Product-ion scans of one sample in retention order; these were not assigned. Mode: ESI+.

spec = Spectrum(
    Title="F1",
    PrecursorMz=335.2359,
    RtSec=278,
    mz_values=[333.201,150.063,149.060,173.117,106.032,317.207,105.029,167.040,299.164,328.149,193.119,215.000,222.092,269.073,123.041,217.033,225.118,257.129,232.138,239.047,316.284,320.192,179.064,93.069,160.080,253.092,321.199,239.977],
    intensity_values=[1.00,0.66,0.63,0.59,0.39,0.39,0.37,0.36,0.36,0.36,0.33,0.33,0.33,0.33,0.31,0.31,0.31,0.31,0.30,0.30,0.30,0.30,0.29,0.27,0.27,0.27,0.27,0.26]
)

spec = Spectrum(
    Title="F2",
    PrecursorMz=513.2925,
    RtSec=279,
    mz_values=[511.320,223.151,463.346,265.148,493.302,412.241,261.110,125.094,143.108,168.110,295.187,479.379,233.072,266.993,386.677,421.214,461.324,479.334,177.050,247.165,506.773,277.172,297.118,303.069,453.766,211.138,293.176,343.123],
    intensity_values=[1.00,0.90,0.81,0.77,0.77,0.75,0.67,0.60,0.58,0.58,0.56,0.56,0.54,0.54,0.54,0.54,0.54,0.54,0.52,0.52,0.52,0.50,0.50,0.50,0.50,0.48,0.48,0.48]
)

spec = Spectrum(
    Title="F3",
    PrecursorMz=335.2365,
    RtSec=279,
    mz_values=[150.061,149.061,310.711,189.166,238.088,111.086,261.119,332.699,202.084,167.076,179.106,298.274,329.094,99.078,190.124,237.178,318.064,222.098,126.928,151.067,157.102,221.958,317.215,319.196,155.109,167.140,203.103,235.134],
    intensity_values=[1.00,0.74,0.41,0.37,0.37,0.36,0.36,0.36,0.34,0.33,0.32,0.32,0.32,0.30,0.30,0.30,0.30,0.29,0.27,0.27,0.27,0.27,0.27,0.27,0.26,0.26,0.26,0.26]
)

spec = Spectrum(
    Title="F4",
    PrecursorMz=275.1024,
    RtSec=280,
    mz_values=[105.034,221.059,221.097,267.130,247.140,257.151,259.234,137.131,177.993,201.045,211.987,273.116,239.108,258.188,119.048,149.133,151.070,217.204,229.067,255.143,273.173],
    intensity_values=[1.00,0.96,0.96,0.96,0.92,0.92,0.92,0.88,0.88,0.88,0.88,0.88,0.83,0.83,0.79,0.79,0.79,0.79,0.79,0.79,0.67]
)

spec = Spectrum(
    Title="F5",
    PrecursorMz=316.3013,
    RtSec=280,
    mz_values=[149.060,105.033,279.195,150.065,280.203,216.130,282.220,157.109,106.036,233.193,204.096,225.175,241.126,283.196,111.084,148.910,145.106,159.121,214.216,143.113,231.046,240.136,278.186,233.078,275.183,286.118,299.126,106.003],
    intensity_values=[1.00,0.33,0.26,0.17,0.11,0.10,0.10,0.09,0.09,0.09,0.09,0.09,0.09,0.09,0.08,0.08,0.08,0.08,0.08,0.08,0.08,0.08,0.08,0.07,0.07,0.07,0.07,0.07]
)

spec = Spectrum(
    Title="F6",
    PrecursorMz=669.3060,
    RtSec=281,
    mz_values=[167.101,667.256,637.321,131.085,667.335,181.075,248.126,609.243,157.103,529.272,293.680,667.421,149.104,340.707,379.234,228.066,427.193,117.065,433.181,593.059,317.285,409.734,305.192,323.195,363.170,368.181,454.250,460.278],
    intensity_values=[1.00,0.93,0.86,0.84,0.82,0.73,0.73,0.73,0.70,0.70,0.68,0.68,0.66,0.66,0.66,0.64,0.64,0.61,0.61,0.61,0.59,0.59,0.57,0.57,0.57,0.57,0.57,0.57]
)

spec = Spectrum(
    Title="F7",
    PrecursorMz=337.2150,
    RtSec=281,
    mz_values=[335.218,187.110,185.081,167.101,259.171,143.089,169.107,175.111,193.077,207.103,217.098,285.063,299.278,334.105,334.305,335.262,177.098,239.004,276.207,311.149,320.217,123.084,186.037,209.117,223.089,225.178,241.105,274.136],
    intensity_values=[1.00,0.33,0.28,0.25,0.24,0.23,0.22,0.22,0.22,0.22,0.22,0.22,0.22,0.22,0.22,0.22,0.21,0.21,0.21,0.21,0.21,0.20,0.20,0.20,0.20,0.20,0.20,0.20]
)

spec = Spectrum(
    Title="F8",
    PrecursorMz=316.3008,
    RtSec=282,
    mz_values=[280.263,281.267,149.060,250.253,105.033,298.274,251.261,197.191,107.072,214.217],
    intensity_values=[1.00,0.23,0.17,0.15,0.13,0.10,0.05,0.05,0.04,0.04]
)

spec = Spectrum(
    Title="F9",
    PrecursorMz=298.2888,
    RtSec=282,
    mz_values=[280.262,278.244,281.268,257.250,279.230,197.188,250.254,281.235,262.255,228.105,99.084,197.043,252.100,127.076,153.090,131.115,135.078,176.162,204.798,137.139,239.241,247.089,109.067,110.105,120.083,191.000,241.068,259.253],
    intensity_values=[1.00,0.21,0.17,0.15,0.15,0.14,0.11,0.11,0.10,0.09,0.09,0.09,0.09,0.08,0.08,0.08,0.08,0.08,0.08,0.07,0.07,0.07,0.07,0.07,0.07,0.07,0.07,0.07]
)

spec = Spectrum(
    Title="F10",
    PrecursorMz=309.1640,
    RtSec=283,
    mz_values=[119.048,255.102,147.044,185.096,277.121,137.061,161.061,235.075,267.102,115.056,105.033,179.078,162.066,163.072,102.047,291.196,149.059,232.114,249.128,131.083,152.062,186.108,191.107,165.073,229.088,236.080,216.114,103.060],
    intensity_values=[1.00,0.99,0.93,0.85,0.82,0.80,0.80,0.69,0.66,0.65,0.63,0.63,0.57,0.53,0.51,0.51,0.50,0.50,0.48,0.45,0.44,0.44,0.43,0.42,0.42,0.42,0.41,0.38]
)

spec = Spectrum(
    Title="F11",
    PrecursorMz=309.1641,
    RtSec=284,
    mz_values=[162.068,267.101,277.123,229.086,137.060,161.059,235.076,185.097,163.075,133.065,201.089,255.102,178.077,107.049,115.054,147.082,179.082,131.048,289.178,215.103,249.127,121.066,230.088,187.077,141.069,147.045,256.106,149.060],
    intensity_values=[1.00,0.99,0.93,0.91,0.91,0.79,0.77,0.77,0.76,0.51,0.51,0.50,0.45,0.45,0.43,0.43,0.37,0.33,0.33,0.31,0.30,0.27,0.27,0.26,0.26,0.26,0.26,0.25]
)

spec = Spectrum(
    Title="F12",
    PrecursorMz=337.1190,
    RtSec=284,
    mz_values=[335.219,335.191,105.033,319.229,111.080,247.112,131.003,293.251,141.065,149.099,207.109,211.096,217.051,177.097,116.061,153.095,196.100,257.253,286.148,165.090,320.203,335.098,109.098,140.912,234.117,247.172,301.165,303.080],
    intensity_values=[1.00,0.82,0.63,0.57,0.46,0.43,0.42,0.40,0.37,0.37,0.37,0.37,0.37,0.36,0.34,0.34,0.34,0.34,0.34,0.33,0.33,0.33,0.31,0.31,0.31,0.31,0.31,0.31]
)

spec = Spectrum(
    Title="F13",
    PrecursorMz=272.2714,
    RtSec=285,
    mz_values=[254.247,224.238,255.253,237.183,225.241,251.116,109.103,135.117,257.164,189.163,183.171,264.148,147.093,163.146,193.166,214.912,218.083,225.163,133.109,157.086,179.130,197.151,236.235,256.256,167.148,168.923,149.131,151.117],
    intensity_values=[1.00,0.22,0.21,0.11,0.08,0.08,0.08,0.07,0.07,0.07,0.06,0.06,0.06,0.06,0.06,0.06,0.06,0.06,0.06,0.06,0.06,0.06,0.06,0.06,0.06,0.06,0.05,0.05]
)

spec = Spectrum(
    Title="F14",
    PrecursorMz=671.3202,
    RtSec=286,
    mz_values=[669.269,156.079,115.054,333.204,668.350,213.132,365.134,601.353,650.314,109.069,242.146,249.126,397.212,651.317,163.076,471.258,354.081,591.608,187.077,254.250,312.199,373.193,639.390,147.080,338.059,388.188,662.854,105.074],
    intensity_values=[1.00,0.24,0.24,0.22,0.20,0.18,0.18,0.18,0.17,0.17,0.17,0.16,0.16,0.16,0.15,0.15,0.15,0.15,0.14,0.14,0.14,0.14,0.14,0.14,0.14,0.14,0.14,0.13]
)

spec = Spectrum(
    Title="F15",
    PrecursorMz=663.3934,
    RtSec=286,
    mz_values=[649.309,155.071,650.315,111.043,217.107,127.074,365.124,105.067,199.099,125.092,347.180,467.226,227.133,337.106,527.243,123.075,476.259,173.080,625.312,155.047,457.243,635.881,239.164,646.345,333.208,411.214,261.137,471.224],
    intensity_values=[1.00,0.63,0.32,0.18,0.14,0.12,0.12,0.11,0.11,0.11,0.11,0.10,0.10,0.10,0.10,0.09,0.09,0.08,0.08,0.08,0.08,0.08,0.08,0.08,0.07,0.07,0.07,0.07]
)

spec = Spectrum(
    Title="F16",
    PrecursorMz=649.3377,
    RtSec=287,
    mz_values=[337.104,155.070,217.110,111.045,113.060,338.110,365.139,287.157,647.410,459.264,611.331,173.081,305.213,390.239,328.863,257.148,546.805,605.278,304.140,384.129,190.124,349.186,432.668,175.082,195.116,218.107,89.024,125.095],
    intensity_values=[1.00,0.56,0.27,0.24,0.23,0.20,0.19,0.14,0.14,0.14,0.14,0.13,0.13,0.12,0.11,0.11,0.11,0.11,0.10,0.10,0.10,0.10,0.10,0.10,0.10,0.10,0.09,0.09]
)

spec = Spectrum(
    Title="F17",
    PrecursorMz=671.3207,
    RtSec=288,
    mz_values=[669.273,651.326,650.298,329.141,669.365,343.161,365.138,135.073,361.198,431.209,177.110,203.032,234.151,314.864,389.219,404.231,125.098,297.094,378.217,567.817,110.099,129.065,149.058,160.993,309.136,369.154,463.723,500.251],
    intensity_values=[1.00,0.29,0.25,0.22,0.20,0.17,0.17,0.15,0.15,0.15,0.15,0.15,0.15,0.15,0.15,0.15,0.14,0.14,0.14,0.14,0.13,0.13,0.13,0.13,0.13,0.13,0.13,0.13]
)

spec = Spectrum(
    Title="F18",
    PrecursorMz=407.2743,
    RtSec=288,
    mz_values=[389.243,121.041,390.240,319.143,333.219,122.063,252.050,199.077,225.175,216.065,255.089,319.168,365.131,127.073,167.158,221.077,405.283,209.082,273.169,334.210,350.681,397.262,123.080,185.114,295.226,306.165,391.257,391.297],
    intensity_values=[1.00,0.50,0.34,0.32,0.30,0.28,0.28,0.25,0.25,0.24,0.24,0.24,0.24,0.23,0.23,0.23,0.23,0.22,0.22,0.22,0.22,0.22,0.21,0.21,0.21,0.21,0.21,0.21]
)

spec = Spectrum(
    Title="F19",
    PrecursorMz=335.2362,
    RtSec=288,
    mz_values=[149.060,279.231,105.035,150.068,223.094,252.271,333.162,122.910,315.164,191.173,198.998,227.110,313.197,195.085,259.186,269.138,316.291,203.072,225.038,235.195,245.067,291.232,106.036,128.061,183.135,202.893,280.233,288.232],
    intensity_values=[1.00,0.90,0.86,0.73,0.65,0.57,0.57,0.55,0.53,0.51,0.47,0.47,0.47,0.45,0.45,0.45,0.45,0.43,0.43,0.43,0.43,0.43,0.41,0.41,0.41,0.41,0.41,0.41]
)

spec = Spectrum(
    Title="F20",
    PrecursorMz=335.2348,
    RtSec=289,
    mz_values=[150.063,333.202,149.061,333.171,183.144,269.076,290.873,135.120,251.173,272.115,108.093,175.029,236.126,106.034,123.082,225.083,231.058,245.076,263.135,280.266,319.208,97.105,105.068,139.115,261.219,157.089,165.098,211.094],
    intensity_values=[1.00,0.71,0.62,0.46,0.45,0.45,0.45,0.43,0.43,0.43,0.41,0.41,0.41,0.39,0.39,0.39,0.39,0.39,0.39,0.39,0.39,0.37,0.37,0.37,0.36,0.34,0.34,0.34]
)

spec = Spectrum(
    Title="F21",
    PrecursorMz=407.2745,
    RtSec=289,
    mz_values=[121.040,389.244,359.251,390.245,303.135,91.062,281.185,229.146,279.076,348.135,149.055,321.253,333.247,103.058,255.096,297.097,366.200,160.993,183.098,187.134,263.070,310.101,388.164,389.344,140.082,165.098,201.133,241.071],
    intensity_values=[1.00,0.84,0.36,0.29,0.28,0.27,0.26,0.23,0.23,0.23,0.22,0.22,0.22,0.21,0.21,0.21,0.21,0.21,0.21,0.21,0.21,0.21,0.21,0.21,0.20,0.20,0.20,0.20]
)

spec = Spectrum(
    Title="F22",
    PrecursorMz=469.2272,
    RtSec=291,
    mz_values=[119.085,261.108,103.053,117.072,410.187,155.000,259.170,241.145,289.159,408.182,437.358,179.000,219.098,279.126,118.081,145.065,147.118,159.076,293.071,415.051,435.276,303.166,323.652,389.211,426.138,451.284,105.035,105.071],
    intensity_values=[1.00,0.89,0.71,0.69,0.62,0.45,0.45,0.44,0.44,0.44,0.44,0.42,0.42,0.42,0.40,0.40,0.40,0.40,0.40,0.40,0.40,0.38,0.38,0.38,0.38,0.38,0.36,0.36]
)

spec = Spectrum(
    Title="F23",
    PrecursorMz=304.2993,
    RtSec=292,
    mz_values=[286.275,268.265,256.264,287.276,257.267,245.141,295.178,109.100,298.150,165.138,105.072,122.081,137.133,174.097,233.108,249.066,257.129,274.162,174.964,195.002,273.162,111.119,189.109,217.157,250.260,260.266,289.190,295.045],
    intensity_values=[1.00,0.70,0.56,0.44,0.28,0.26,0.23,0.22,0.21,0.20,0.19,0.19,0.19,0.19,0.19,0.19,0.19,0.19,0.18,0.18,0.18,0.17,0.17,0.17,0.17,0.17,0.17,0.17]
)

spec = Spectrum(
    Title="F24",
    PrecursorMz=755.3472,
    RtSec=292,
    mz_values=[253.165,365.136,181.105,240.133,195.118,397.179,395.179,129.073,753.365,695.308,127.078,355.875,121.063,272.171,566.681,475.155,555.786,147.081,298.676,351.221,416.073,509.265,614.301,117.070,131.092,199.150,211.147,91.051],
    intensity_values=[1.00,0.82,0.77,0.67,0.63,0.63,0.62,0.60,0.57,0.55,0.52,0.50,0.47,0.47,0.47,0.45,0.45,0.43,0.43,0.43,0.43,0.43,0.43,0.42,0.42,0.42,0.42,0.40]
)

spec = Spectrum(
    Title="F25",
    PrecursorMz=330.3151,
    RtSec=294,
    mz_values=[149.060,105.032,294.280,150.060,98.984,295.229,256.062,236.117,221.112,261.210,276.195,313.194,100.867,245.160,247.134,311.219,95.096,146.995,277.239,112.990,221.163,232.126,255.153,283.193,293.211,131.085,139.076,143.108],
    intensity_values=[1.00,0.38,0.36,0.24,0.13,0.11,0.10,0.09,0.09,0.08,0.08,0.08,0.08,0.08,0.08,0.08,0.07,0.07,0.07,0.07,0.07,0.07,0.07,0.07,0.07,0.07,0.07,0.07]
)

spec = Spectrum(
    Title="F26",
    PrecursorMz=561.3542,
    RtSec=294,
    mz_values=[373.222,227.128,543.315,401.219,387.237,355.212,213.112,544.320,245.137,369.228,526.308,525.307,356.219,545.327,402.221,189.106,374.229,214.146,261.105,415.234,107.085,125.098,228.131,231.125,370.232,388.242,559.338,383.206],
    intensity_values=[1.00,0.69,0.67,0.56,0.53,0.51,0.45,0.43,0.36,0.36,0.34,0.30,0.28,0.25,0.24,0.18,0.17,0.16,0.16,0.16,0.16,0.16,0.16,0.16,0.15,0.15,0.15,0.13]
)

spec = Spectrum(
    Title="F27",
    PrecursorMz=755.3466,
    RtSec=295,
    mz_values=[157.099,195.116,169.097,119.087,253.159,409.221,575.235,147.110,148.120,239.105,146.073,167.104,576.057,173.128,753.394,111.046,167.083,189.163,455.208,615.297,697.914,131.087,185.092,214.117,371.254,556.288,580.202,97.067],
    intensity_values=[1.00,1.00,0.97,0.78,0.78,0.75,0.75,0.72,0.70,0.70,0.67,0.67,0.67,0.65,0.65,0.62,0.62,0.62,0.62,0.62,0.62,0.60,0.60,0.60,0.60,0.60,0.60,0.57]
)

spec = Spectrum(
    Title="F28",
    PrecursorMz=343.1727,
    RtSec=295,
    mz_values=[163.076,105.034,164.078,140.127,233.114,239.234,259.227,107.084,163.879,197.115,160.992,95.090,106.038,119.087,127.073,222.121,258.032,290.218,341.190,139.079,149.099,165.123,206.120,251.208,306.276,328.301,93.067,158.966],
    intensity_values=[1.00,0.66,0.35,0.11,0.10,0.10,0.10,0.09,0.09,0.09,0.09,0.09,0.09,0.09,0.09,0.09,0.09,0.09,0.08,0.08,0.08,0.08,0.08,0.08,0.08,0.08,0.07,0.07]
)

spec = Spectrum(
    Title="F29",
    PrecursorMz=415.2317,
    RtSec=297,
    mz_values=[119.086,120.090,285.133,135.079,379.248,267.119,103.053,400.331,211.102,294.229,268.108,338.121,147.125,319.164,320.238,321.221,323.177,413.278,97.965,107.086,134.068,136.082,167.070,215.180,317.214,413.707,236.134,259.147],
    intensity_values=[1.00,0.28,0.22,0.13,0.11,0.10,0.09,0.09,0.08,0.08,0.08,0.08,0.07,0.07,0.07,0.07,0.07,0.07,0.07,0.07,0.07,0.07,0.07,0.07,0.07,0.07,0.07,0.07]
)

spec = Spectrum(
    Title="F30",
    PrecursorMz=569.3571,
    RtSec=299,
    mz_values=[261.113,482.167,555.346,566.381,567.336,229.144,257.103,286.145,351.165,181.059,228.160,552.297,133.102,322.159,437.262,161.121,252.097,301.131,337.102,197.079,201.093,267.159,400.206,401.191,504.319,525.144,567.292,99.043],
    intensity_values=[1.00,1.00,0.97,0.97,0.97,0.90,0.87,0.87,0.87,0.83,0.83,0.83,0.80,0.80,0.80,0.77,0.77,0.77,0.77,0.73,0.73,0.73,0.73,0.73,0.73,0.73,0.73,0.70]
)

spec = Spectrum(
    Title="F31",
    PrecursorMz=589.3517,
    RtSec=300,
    mz_values=[401.217,571.312,383.209,213.114,227.129,553.298,415.233,397.221,402.222,125.097,554.302,535.284,416.231,398.228,365.199,403.221,572.317,231.121,573.322,111.080,228.129,536.291,139.077,384.210,337.096,229.137,171.102,97.100],
    intensity_values=[1.00,0.88,0.58,0.58,0.52,0.51,0.49,0.27,0.22,0.19,0.18,0.14,0.13,0.13,0.12,0.12,0.11,0.09,0.08,0.07,0.07,0.07,0.06,0.06,0.06,0.05,0.05,0.05]
)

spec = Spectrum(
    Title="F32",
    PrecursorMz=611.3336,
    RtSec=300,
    mz_values=[227.132,97.100,398.221,251.137,609.356,251.097,457.748,573.318,591.559,217.080,283.042,301.210,101.059,151.052,315.114,326.175,347.041,355.189,407.288,457.187,190.119,365.130,366.237,373.172,443.190,499.157,146.956,171.116],
    intensity_values=[1.00,0.93,0.75,0.66,0.66,0.61,0.61,0.61,0.61,0.59,0.59,0.57,0.55,0.55,0.55,0.55,0.55,0.55,0.55,0.55,0.52,0.52,0.52,0.52,0.52,0.52,0.50,0.50]
)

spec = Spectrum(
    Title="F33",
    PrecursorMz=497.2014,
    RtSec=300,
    mz_values=[495.291,494.291,261.110,476.183,135.110,209.114,455.301,256.068,323.237,151.074,261.046,314.151,343.145,484.654,107.084,324.253,460.308,464.236,197.031,261.187,311.135,327.858,342.243,355.043,373.237,418.021,149.058,193.118],
    intensity_values=[1.00,0.69,0.61,0.59,0.46,0.46,0.41,0.39,0.39,0.38,0.38,0.38,0.38,0.38,0.36,0.36,0.36,0.36,0.34,0.34,0.34,0.34,0.34,0.34,0.34,0.34,0.33,0.33]
)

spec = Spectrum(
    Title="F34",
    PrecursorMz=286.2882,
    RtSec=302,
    mz_values=[268.262,269.266,238.251,250.251,270.268,135.115,197.193,239.256,109.101,167.117,256.109],
    intensity_values=[1.00,0.22,0.13,0.10,0.09,0.06,0.05,0.04,0.04,0.04,0.04]
)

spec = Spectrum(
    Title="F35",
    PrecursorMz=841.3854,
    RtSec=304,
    mz_values=[181.099,481.217,95.049,279.177,422.194,357.204,237.163,661.280,193.108,437.278,670.687,689.796,422.238,542.317,128.059,459.238,502.316,675.061,701.334,107.056,165.074,197.129,115.060,121.068,149.097,215.151,232.189,275.170],
    intensity_values=[1.00,0.90,0.86,0.83,0.81,0.79,0.74,0.74,0.71,0.71,0.67,0.67,0.64,0.64,0.62,0.62,0.62,0.62,0.62,0.60,0.60,0.60,0.57,0.57,0.57,0.57,0.57,0.57]
)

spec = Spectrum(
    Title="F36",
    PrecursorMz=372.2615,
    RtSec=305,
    mz_values=[356.212,357.215,340.179,370.319,358.217,184.041,328.195,329.200,309.143,259.134,284.152,127.004,354.298,117.072,322.159,327.161,353.280,357.264,150.128,189.815,341.184,369.327,370.290,193.124,217.124,231.049,313.160,314.173],
    intensity_values=[1.00,0.24,0.17,0.11,0.10,0.08,0.08,0.08,0.08,0.07,0.07,0.07,0.07,0.06,0.06,0.06,0.06,0.06,0.06,0.06,0.06,0.06,0.06,0.06,0.06,0.06,0.06,0.06]
)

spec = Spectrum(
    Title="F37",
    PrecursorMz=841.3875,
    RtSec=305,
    mz_values=[221.135,195.121,117.069,215.148,143.083,839.374,839.478,222.129,700.327,481.219,108.091,193.101,319.861,421.200,527.301,541.246,689.232,182.107,837.504,95.047,119.084,270.899,503.787,638.340,659.832,115.086,627.332,145.101],
    intensity_values=[1.00,0.85,0.77,0.68,0.64,0.64,0.60,0.58,0.58,0.57,0.53,0.53,0.53,0.51,0.51,0.51,0.51,0.49,0.49,0.47,0.47,0.47,0.47,0.47,0.47,0.45,0.45,0.43]
)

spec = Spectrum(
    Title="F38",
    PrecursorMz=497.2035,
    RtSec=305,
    mz_values=[261.113,139.114,163.076,223.139,394.224,105.035,250.103,258.096,195.063,239.108,447.263,243.236,314.137,122.107,193.157,219.142,473.306,177.106,137.117,217.116,227.122,369.188,479.313,259.093,275.170,482.289,133.103,164.080],
    intensity_values=[1.00,0.90,0.74,0.56,0.54,0.52,0.52,0.52,0.50,0.50,0.50,0.48,0.48,0.46,0.46,0.46,0.46,0.44,0.42,0.42,0.42,0.42,0.42,0.40,0.40,0.40,0.38,0.38]
)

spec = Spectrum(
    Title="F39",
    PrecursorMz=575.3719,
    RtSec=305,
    mz_values=[387.237,415.230,557.331,369.227,227.128,539.321,558.333,388.239,245.137,540.320,337.105,261.108,370.229,125.096,397.221,365.141,416.233,171.100,559.340,107.084,313.199,399.240,455.257,417.240,555.345,228.132,153.092,371.233],
    intensity_values=[1.00,0.73,0.73,0.52,0.47,0.46,0.31,0.31,0.25,0.20,0.20,0.16,0.16,0.15,0.14,0.13,0.13,0.13,0.12,0.11,0.10,0.10,0.10,0.10,0.09,0.09,0.08,0.07]
)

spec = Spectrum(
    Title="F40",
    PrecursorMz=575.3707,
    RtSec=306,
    mz_values=[387.237,557.331,227.128,369.228,415.232,337.106,539.322,388.242,245.138,370.231,125.097,558.335,261.112,153.092,540.323,416.233,397.222,399.238,97.101,365.133,228.133,559.340,171.101,313.201,229.136,366.135,573.308,398.230],
    intensity_values=[1.00,0.65,0.55,0.54,0.43,0.36,0.34,0.20,0.19,0.18,0.17,0.16,0.14,0.12,0.12,0.12,0.12,0.10,0.10,0.08,0.08,0.07,0.07,0.07,0.06,0.06,0.05,0.05]
)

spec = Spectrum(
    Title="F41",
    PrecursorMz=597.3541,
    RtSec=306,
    mz_values=[595.344,365.138,355.178,409.223,229.095,261.111,541.341,128.064,407.034,228.131,274.053,442.194,163.113,183.098,308.151,566.307,212.063,214.164,249.098,344.258,439.185,456.350,508.332,151.975,172.041,213.080,233.144,343.311],
    intensity_values=[1.00,0.35,0.24,0.24,0.24,0.20,0.20,0.18,0.18,0.17,0.17,0.17,0.16,0.16,0.16,0.16,0.16,0.16,0.16,0.16,0.16,0.16,0.16,0.15,0.15,0.15,0.15,0.15]
)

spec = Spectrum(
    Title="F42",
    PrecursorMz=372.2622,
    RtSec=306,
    mz_values=[356.213,357.216,340.177,268.112,370.296,235.122,113.088,312.158,278.226,239.114,251.179,151.077,181.126,355.217,91.056,262.133,311.218,370.163,141.098,156.091,273.109,287.152,111.121,205.148,236.123,344.153,252.160,269.109],
    intensity_values=[1.00,0.89,0.64,0.42,0.38,0.36,0.33,0.32,0.25,0.24,0.23,0.22,0.22,0.22,0.21,0.21,0.21,0.21,0.20,0.20,0.20,0.20,0.19,0.19,0.19,0.19,0.18,0.18]
)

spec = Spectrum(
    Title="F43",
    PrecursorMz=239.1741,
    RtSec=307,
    mz_values=[163.075,105.034,164.078,223.131,194.101,213.135,237.150,179.080,195.123,117.093,163.113,225.112,95.082,111.077,164.993,167.106,187.145,209.868,107.037,121.066,141.087,198.186,139.075],
    intensity_values=[1.00,0.46,0.16,0.10,0.08,0.08,0.08,0.07,0.07,0.06,0.06,0.06,0.06,0.06,0.06,0.06,0.06,0.06,0.06,0.06,0.06,0.06,0.05]
)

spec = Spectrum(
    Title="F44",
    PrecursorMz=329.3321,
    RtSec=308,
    mz_values=[268.263,149.059,105.033,269.267,127.109,149.136,270.267,243.103,293.203,167.068,220.126,311.184,99.045,263.193,100.046,127.006,193.124,301.151,309.241,103.056,129.103,175.066,189.113,255.057,267.042,306.172,117.065,148.878],
    intensity_values=[1.00,0.39,0.15,0.12,0.09,0.08,0.07,0.06,0.06,0.06,0.05,0.05,0.05,0.05,0.05,0.05,0.05,0.05,0.05,0.05,0.05,0.05,0.05,0.04,0.04,0.04,0.04,0.04]
)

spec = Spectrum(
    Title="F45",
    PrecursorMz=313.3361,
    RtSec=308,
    mz_values=[149.061,268.265,294.281,182.120,269.265,205.091,214.147,133.084,169.019,105.033,125.093,150.065,179.005,283.203,137.131,185.027,256.113,212.149,242.097,243.131,280.150,141.127,245.135,259.206,93.073,171.067,215.181,229.049],
    intensity_values=[1.00,0.68,0.19,0.15,0.14,0.14,0.13,0.12,0.12,0.12,0.12,0.12,0.12,0.12,0.11,0.11,0.11,0.11,0.11,0.11,0.11,0.10,0.10,0.10,0.10,0.10,0.09,0.09]
)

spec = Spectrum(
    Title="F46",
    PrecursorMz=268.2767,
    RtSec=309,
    mz_values=[236.087,227.086,245.098,169.053,254.095,135.078,196.064,180.998,149.056,118.003,119.085,155.977,178.055,110.975,123.081,207.215,233.190,95.087,112.990,178.025,248.201,219.089,105.035,107.087,109.100,113.100,185.108,194.068],
    intensity_values=[1.00,0.71,0.51,0.39,0.34,0.33,0.33,0.30,0.29,0.27,0.27,0.27,0.27,0.26,0.26,0.26,0.26,0.25,0.25,0.24,0.24,0.23,0.22,0.22,0.21,0.21,0.21,0.21]
)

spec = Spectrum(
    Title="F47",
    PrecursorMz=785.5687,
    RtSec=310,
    mz_values=[268.264,371.327,269.267,372.331,438.193],
    intensity_values=[1.00,0.80,0.24,0.18,0.04]
)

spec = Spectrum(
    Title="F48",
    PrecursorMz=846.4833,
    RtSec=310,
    mz_values=[415.212,437.193,119.086,416.214,432.237,135.080,433.242,107.085,438.196,417.220,281.140,120.088],
    intensity_values=[1.00,0.57,0.35,0.28,0.22,0.17,0.08,0.08,0.06,0.05,0.05,0.04]
)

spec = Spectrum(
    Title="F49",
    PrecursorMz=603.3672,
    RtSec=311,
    mz_values=[415.232,397.222,227.128,567.316,585.327,416.239,568.322,365.134,549.298,398.224,586.332,125.096,153.092,228.131,429.249,171.101,261.113,417.241,135.080,189.112,601.328,401.217,550.314,366.141,569.324,587.333],
    intensity_values=[1.00,0.42,0.38,0.37,0.35,0.22,0.16,0.16,0.13,0.12,0.11,0.10,0.09,0.07,0.06,0.06,0.06,0.06,0.05,0.05,0.05,0.04,0.04,0.04,0.04,0.04]
)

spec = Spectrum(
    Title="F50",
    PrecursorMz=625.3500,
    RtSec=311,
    mz_values=[337.104,338.111,227.127,251.094,336.224,337.234,335.215,607.395,411.358,198.138,197.020,289.224,383.208,125.095,189.117,193.124,465.197,197.048,622.332,115.071,140.080,181.049,269.145,416.235,569.311,582.265,103.037,107.087],
    intensity_values=[1.00,0.43,0.36,0.25,0.20,0.20,0.20,0.20,0.18,0.17,0.16,0.16,0.16,0.15,0.15,0.15,0.15,0.14,0.14,0.14,0.14,0.14,0.14,0.14,0.14,0.14,0.13,0.13]
)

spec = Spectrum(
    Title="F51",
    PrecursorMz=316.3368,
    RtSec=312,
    mz_values=[149.060,105.034,150.063,279.239,300.284,111.121,314.322,106.087,284.160,150.135,219.130,252.255,258.732,269.178,262.191,177.095,137.112,146.109,147.115,209.131,220.209,272.305,153.090,155.104,171.101,265.135,297.245,195.138],
    intensity_values=[1.00,0.40,0.19,0.14,0.10,0.09,0.09,0.08,0.08,0.07,0.07,0.07,0.07,0.07,0.07,0.07,0.06,0.06,0.06,0.06,0.06,0.06,0.06,0.06,0.06,0.06,0.06,0.06]
)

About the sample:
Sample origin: Homo sapiens
Instrument: maXis
Run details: material: skin swab
Title: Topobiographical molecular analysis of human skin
